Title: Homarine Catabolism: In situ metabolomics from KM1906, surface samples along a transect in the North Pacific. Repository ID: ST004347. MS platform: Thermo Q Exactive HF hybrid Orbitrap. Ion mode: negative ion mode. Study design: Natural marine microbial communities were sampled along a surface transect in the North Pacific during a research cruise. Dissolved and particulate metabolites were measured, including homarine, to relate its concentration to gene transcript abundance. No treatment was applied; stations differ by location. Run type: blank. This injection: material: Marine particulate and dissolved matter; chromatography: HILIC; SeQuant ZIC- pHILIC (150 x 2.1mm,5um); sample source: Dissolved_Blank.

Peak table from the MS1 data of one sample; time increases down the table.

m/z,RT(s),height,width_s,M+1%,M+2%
61.969,499,8.0e4,7,-,-
337.907,499,6.2e4,14,-,-
284.268,499,5.2e4,16,-,-
99.044,499,4.5e4,5,-,-
175.021,500,6.9e4,21,-,-
212.236,501,2.6e5,9,-,-
169.849,501,7.2e4,10,-,-
164.035,502,9.2e4,42,-,-
118.040,503,1.7e5,8,-,-
171.067,503,1.7e5,9,-,-
227.078,503,1.3e5,93,-,-
122.035,503,1.0e5,19,-,-
124.051,503,8.9e4,21,-,-
293.176,504,9.5e4,6,-,-
135.970,504,6.6e4,13,-,-
114.935,504,4.6e4,12,-,-
156.954,506,1.5e5,21,-,-
81.045,506,1.4e5,22,-,-
137.035,506,8.9e4,34,-,-
93.017,507,5.1e4,7,-,-
183.053,508,7.9e4,19,-,-
72.992,509,6.8e4,21,-,-
311.985,510,1.1e5,22,-,-
111.019,510,1.0e5,19,-,-
136.936,510,5.7e4,10,-,-
153.039,511,2.9e5,19,-,-
195.939,511,1.2e5,16,-,-
215.082,511,6.1e4,8,-,-
71.013,511,8.7e4,41,-,-
120.056,512,3.0e5,21,-,-
130.040,512,2.4e5,11,-,-
105.045,512,2.1e5,18,-,-
157.050,512,2.0e5,22,-,-
134.035,512,1.8e5,16,-,-
131.035,512,1.7e5,11,-,-
121.051,512,1.7e5,22,-,-
159.067,512,1.5e5,6,-,-
133.051,512,1.3e5,18,-,-
322.886,513,6.7e4,10,-,-
172.062,513,5.4e4,7,-,-
61.115,514,1.9e5,23,-,-
68.013,515,2.2e5,5,-,-
65.013,515,2.0e5,6,-,-
124.121,515,1.8e5,17,-,-
163.062,515,1.7e5,10,-,-
92.024,515,1.7e5,7,-,-
110.035,515,1.0e5,18,-,-
65.997,515,9.8e4,5,-,-
177.078,515,8.3e4,22,-,-
189.077,515,7.9e4,11,-,-
162.066,515,7.9e4,7,-,-
152.034,516,1.4e5,35,-,-
111.055,516,9.0e4,9,-,-
239.140,516,6.5e4,18,-,-
137.035,516,5.7e4,5,-,-
196.936,516,5.7e4,7,-,-
61.036,517,7.8e4,28,-,-
61.037,517,7.4e4,13,-,-
249.970,518,5.9e4,9,-,-
135.035,518,5.0e4,14,-,-
155.946,519,3.0e5,38,-,-
188.092,519,7.7e4,19,-,-
88.003,519,6.6e4,33,-,-
122.071,519,6.1e4,8,-,-
74.024,519,5.9e4,7,-,-
167.996,520,7.6e4,15,-,-
170.996,521,1.1e5,39,-,-
294.888,521,7.5e4,36,-,-
165.981,521,7.0e4,16,-,-
195.906,521,6.4e4,18,-,-
183.102,521,6.1e4,15,-,-
146.097,521,5.5e4,11,-,-
124.008,521,4.2e4,9,-,-
165.019,523,1.5e5,46,-,-
178.962,523,5.9e4,12,-,-
95.984,524,5.2e4,8,-,-
366.035,525,5.9e4,7,-,-
169.098,525,5.6e4,13,-,-
108.044,525,3.7e4,9,-,-
258.921,526,1.2e5,36,-,-
206.046,526,1.0e5,27,-,-
473.283,526,7.2e4,14,-,-
157.086,526,5.9e4,7,-,-
145.051,527,2.7e5,9,-,-
159.067,527,1.2e5,3,-,-
133.051,527,1.1e5,5,-,-
414.876,527,6.6e4,8,-,-
113.060,528,9.0e4,26,-,-
116.034,528,8.3e4,16,-,-
94.931,528,7.7e4,7,-,-
256.914,528,7.7e4,32,-,-
173.961,528,7.1e4,7,-,-
122.035,528,7.0e4,9,-,-
128.034,528,6.0e4,12,-,-
95.028,528,5.3e4,4,-,-
61.115,530,2.2e5,15,-,-
136.936,530,6.0e4,14,-,-
196.936,531,7.8e4,17,-,-
358.881,531,7.4e4,19,-,-
272.883,531,6.0e4,11,-,-
74.024,532,7.0e4,11,-,-
184.967,532,5.1e4,7,-,-
316.880,532,4.2e4,8,-,-
171.066,534,3.1e5,17,-,-
166.957,534,1.0e5,35,-,-
228.932,535,1.5e5,43,-,-
312.899,535,1.2e5,33,-,-
156.951,535,5.4e4,7,-,-
143.071,536,4.5e4,7,-,-
127.075,537,1.4e5,15,-,-
93.019,538,1.2e5,9,-,-
354.866,538,1.1e5,48,-,-
111.019,538,1.1e5,35,-,-
61.027,538,5.6e4,5,-,-
212.018,539,1.6e5,99,-,-
293.891,539,1.2e5,47,-,-
129.055,539,1.0e5,116,-,-
124.032,539,5.9e4,18,-,-
212.015,540,1.5e5,19,-,-
95.028,540,7.2e4,7,-,-
68.024,540,6.7e4,10,-,-
212.235,540,3.0e5,6,-,-
143.034,540,1.4e5,21,-,-
99.019,540,9.8e4,31,-,-
175.062,540,8.5e4,11,-,-
188.092,540,8.4e4,17,-,-
239.140,540,5.9e4,13,-,-
61.001,542,2.6e5,8,-,-
235.921,542,8.8e4,17,-,-
161.045,542,6.2e4,9,-,-
123.964,542,5.1e4,10,-,-
212.132,542,1.5e5,44,-,-
188.035,542,1.0e5,11,-,-
123.901,542,8.3e4,24,-,-
82.040,543,3.0e5,5,-,-
136.051,543,2.6e5,6,-,-
82.029,543,2.5e5,5,-,-
81.045,543,2.2e5,8,-,-
124.051,543,1.8e5,6,-,-
111.055,543,1.7e5,8,-,-
189.077,543,1.5e5,5,-,-
186.078,543,1.3e5,6,-,-
65.997,543,1.3e5,24,-,-
122.035,543,1.1e5,4,-,-
97.040,543,1.1e5,9,-,-
114.019,543,6.8e4,16,-,-
172.830,544,1.3e5,11,-,-
74.024,544,8.3e4,12,-,-
61.036,544,6.9e4,17,-,-
98.966,545,1.9e5,17,-,-
110.024,545,1.3e5,16,-,-
130.956,545,1.2e5,16,-,-
366.886,545,1.2e5,17,-,-
246.057,545,9.1e4,5,-,-
63.961,545,5.8e4,5,-,-
134.894,546,1.2e5,14,-,-
72.992,546,6.5e4,25,-,-
91.980,546,5.1e4,17,-,-
227.057,547,8.4e4,22,-,-
174.828,547,7.5e4,11,-,-
230.916,548,1.9e5,22,-,-
287.912,548,1.6e5,19,-,-
227.079,548,1.2e5,54,-,-
180.926,548,9.0e4,16,-,-
99.044,548,8.0e4,48,-,-
246.898,548,5.9e4,7,-,-
113.023,548,5.6e4,14,-,-
209.934,549,2.7e5,17,-,-
92.927,549,2.0e5,14,-,-
211.931,549,9.4e4,20,-,-
212.928,549,7.8e4,14,-,-
364.889,550,2.2e5,20,-,-
94.924,550,1.8e5,14,-,-
74.961,550,6.0e4,12,-,-
168.836,551,1.4e5,21,-,-
246.057,551,1.1e5,8,-,-
135.970,551,6.3e4,8,-,-
294.888,551,6.1e4,6,-,-
170.832,552,2.1e5,19,-,-
121.099,552,8.6e4,23,-,-
146.097,552,8.6e4,21,-,-
239.140,552,7.4e4,25,-,-
157.011,553,8.8e4,64,-,-
94.930,553,6.0e4,8,-,-
130.040,555,3.2e5,8,-,-
118.040,555,2.7e5,7,-,-
133.051,555,2.5e5,4,-,-
107.024,555,1.7e5,7,-,-
147.067,555,1.7e5,6,-,-
189.077,555,1.5e5,8,-,-
175.062,555,1.5e5,8,-,-
90.009,555,1.0e5,7,-,-
162.066,555,9.8e4,8,-,-
96.056,555,8.9e4,6,-,-
232.914,555,8.1e4,14,-,-
283.630,555,8.0e4,31,-,-
87.008,555,7.0e4,13,-,-
61.027,555,5.9e4,13,-,-
61.115,556,2.8e5,8,-,-
212.132,556,1.6e5,21,-,-
187.097,556,1.1e5,20,-,-
179.034,556,9.7e4,16,-,-
71.013,556,8.0e4,34,-,-
157.086,557,5.8e4,9,-,-
293.176,557,5.6e4,14,-,-
135.035,559,6.7e4,34,-,-
88.003,560,1.3e5,26,-,-
61.036,560,8.0e4,11,-,-
215.083,560,7.4e4,17,-,-
130.040,562,3.1e5,6,-,-
189.077,562,1.7e5,6,-,-
137.035,562,9.6e4,37,-,-
148.051,563,2.9e5,6,-,-
118.040,563,2.8e5,5,-,-
171.067,563,2.7e5,4,-,-
134.035,563,2.6e5,9,-,-
136.051,563,2.5e5,13,-,-
121.051,563,2.3e5,4,-,-
102.055,563,2.1e5,155,-,-
150.066,563,1.7e5,9,-,-
186.078,563,1.7e5,7,-,-
159.067,563,1.6e5,5,-,-
122.035,563,1.5e5,14,-,-
147.067,563,1.3e5,5,-,-
93.008,563,9.9e4,8,-,-
177.077,563,9.1e4,7,-,-
149.046,563,8.0e4,4,-,-
123.967,563,4.3e4,8,-,-
196.936,566,7.8e4,14,-,-
222.915,568,9.2e4,7,-,-
101.023,568,8.2e4,129,-,-
82.040,569,2.8e5,4,-,-
66.009,569,1.7e5,6,-,-
114.019,569,1.3e5,10,-,-
143.070,569,7.9e4,13,-,-
100.039,569,6.0e4,5,-,-
117.018,572,5.2e4,9,-,-
65.013,575,2.9e5,7,-,-
68.013,575,2.7e5,9,-,-
66.009,575,2.4e5,13,-,-
97.040,575,9.8e4,15,-,-
166.050,575,7.4e4,22,-,-
136.051,576,2.8e5,8,-,-
121.040,576,1.0e5,13,-,-
61.027,576,5.7e4,15,-,-
63.961,576,5.3e4,20,-,-
146.097,577,9.2e4,26,-,-
184.967,577,7.6e4,19,-,-
134.035,578,3.1e5,7,-,-
171.067,578,3.1e5,9,-,-
148.051,578,3.0e5,13,-,-
163.062,578,2.9e5,8,-,-
133.051,578,2.6e5,8,-,-
118.040,578,2.5e5,6,-,-
186.078,578,2.4e5,6,-,-
175.062,578,2.0e5,7,-,-
147.067,578,2.0e5,15,-,-
110.035,578,1.9e5,6,-,-
95.024,578,1.7e5,25,-,-
124.051,578,1.6e5,13,-,-
162.066,578,1.6e5,11,-,-
138.066,578,1.6e5,7,-,-
172.062,578,1.5e5,11,-,-
90.009,578,1.4e5,13,-,-
198.078,578,1.2e5,10,-,-
177.077,578,1.2e5,15,-,-
116.024,578,1.2e5,10,-,-
146.071,578,1.2e5,12,-,-
173.082,578,1.2e5,12,-,-
187.062,578,1.1e5,11,-,-
93.008,578,1.0e5,12,-,-
173.046,578,1.0e5,5,-,-
293.176,579,6.4e4,7,-,-
107.024,580,1.7e5,25,-,-
113.060,580,7.6e4,11,-,-
96.008,580,6.0e4,11,-,-
87.019,581,1.1e5,17,-,-
215.083,581,7.5e4,9,-,-
225.089,581,5.8e4,9,-,-
195.905,582,7.0e4,4,-,-
122.035,583,1.9e5,7,-,-
108.019,583,1.6e5,13,-,-
98.024,583,1.4e5,7,-,-
65.997,583,1.2e5,10,-,-
111.019,583,1.0e5,46,-,-
108.056,583,8.1e4,9,-,-
239.140,583,7.1e4,7,-,-
175.954,583,4.8e4,6,-,-
341.023,584,1.2e5,17,-,-
177.981,584,8.4e4,16,-,-
94.931,584,7.8e4,13,-,-
100.039,585,6.8e4,15,-,-
99.044,587,8.6e4,10,-,-
124.040,587,5.5e4,23,-,-
212.131,587,1.5e5,30,-,-
173.961,587,7.5e4,6,-,-
196.936,588,1.2e5,26,-,-
176.993,589,1.8e5,11,-,-
227.075,589,7.8e4,8,-,-
473.283,589,7.0e4,11,-,-
166.050,589,6.9e4,7,-,-
156.951,589,6.3e4,11,-,-
436.858,590,7.3e4,7,-,-
206.046,591,9.5e4,61,-,-
227.057,592,1.3e5,36,-,-
206.163,592,7.3e4,6,-,-
143.071,592,7.2e4,7,-,-
93.017,592,6.2e4,13,-,-
82.029,593,3.0e5,9,-,-
123.055,593,1.8e5,13,-,-
133.051,593,1.5e5,7,-,-
74.024,593,8.4e4,11,-,-
170.996,593,7.5e4,15,-,-
215.083,593,5.9e4,7,-,-
183.102,593,4.8e4,12,-,-
112.998,594,8.7e4,17,-,-
130.022,594,5.2e4,7,-,-
298.914,596,7.9e4,10,-,-
61.027,596,6.9e4,26,-,-
157.988,596,5.6e4,9,-,-
189.077,598,1.2e5,12,-,-
256.236,598,9.4e4,21,-,-
137.035,598,8.2e4,7,-,-
61.115,599,2.1e5,5,-,-
171.067,600,1.1e5,8,-,-
136.936,600,8.0e4,21,-,-
200.944,600,6.6e4,7,-,-
403.978,601,7.8e4,13,-,-
262.908,601,4.8e4,6,-,-
85.028,602,2.7e5,28,-,-
61.036,604,7.8e4,15,-,-
136.051,605,2.6e5,7,-,-
84.008,605,2.3e5,161,-,-
110.035,605,1.6e5,16,-,-
157.051,605,1.2e5,8,-,-
88.003,605,6.9e4,7,-,-
75.008,606,3.0e5,41,-,-
143.071,606,5.3e4,5,-,-
294.904,607,7.8e4,21,-,-
210.931,607,6.8e4,9,-,-
94.931,607,6.8e4,7,-,-
316.880,607,5.8e4,14,-,-
286.912,609,6.9e4,12,-,-
221.154,610,5.5e4,4,-,-
195.905,611,9.2e4,49,-,-
121.051,614,2.1e5,7,-,-
97.040,614,1.1e5,18,-,-
358.881,614,9.6e4,39,-,-
72.992,614,8.6e4,41,-,-
87.008,614,6.2e4,11,-,-
92.024,615,2.3e5,5,-,-
227.079,615,1.5e5,70,-,-
81.045,615,1.4e5,8,-,-
95.024,615,1.2e5,15,-,-
93.018,615,7.9e4,28,-,-
215.082,615,6.0e4,8,-,-
143.071,615,5.4e4,7,-,-
183.102,616,5.7e4,9,-,-
123.951,616,5.3e4,16,-,-
294.904,616,8.9e4,7,-,-
334.880,616,8.7e4,7,-,-
116.006,617,9.4e4,19,-,-
145.051,619,2.9e5,13,-,-
171.067,619,1.6e5,14,-,-
131.035,619,1.5e5,6,-,-
130.040,619,1.5e5,23,-,-
256.236,619,9.2e4,19,-,-
63.961,619,5.9e4,17,-,-
120.056,620,1.6e5,13,-,-
212.131,621,1.9e5,15,-,-
157.051,621,1.0e5,6,-,-
65.997,621,9.4e4,5,-,-
283.630,621,8.4e4,66,-,-
246.015,621,7.0e4,12,-,-
90.970,622,2.5e5,68,-,-
211.278,622,1.9e5,10,-,-
354.866,622,1.4e5,69,-,-
138.066,622,7.9e4,9,-,-
133.051,623,8.8e4,13,-,-
111.055,624,1.0e5,15,-,-
112.998,624,1.0e5,16,-,-
200.944,624,6.9e4,9,-,-
186.078,624,6.8e4,13,-,-
272.884,624,6.6e4,7,-,-
74.024,625,7.3e4,13,-,-
94.931,626,1.0e5,33,-,-
221.023,626,1.0e5,11,-,-
61.969,626,8.0e4,8,-,-
156.951,627,8.1e4,17,-,-
262.908,627,6.0e4,13,-,-
159.011,628,6.1e4,7,-,-
124.051,629,9.3e4,27,-,-
268.908,630,8.0e4,9,-,-
174.961,631,2.1e5,73,-,-
189.077,631,9.7e4,14,-,-
118.040,631,9.2e4,6,-,-
161.045,631,7.0e4,34,-,-
111.019,631,6.7e4,5,-,-
185.082,631,4.7e4,10,-,-
61.115,632,1.8e5,7,-,-
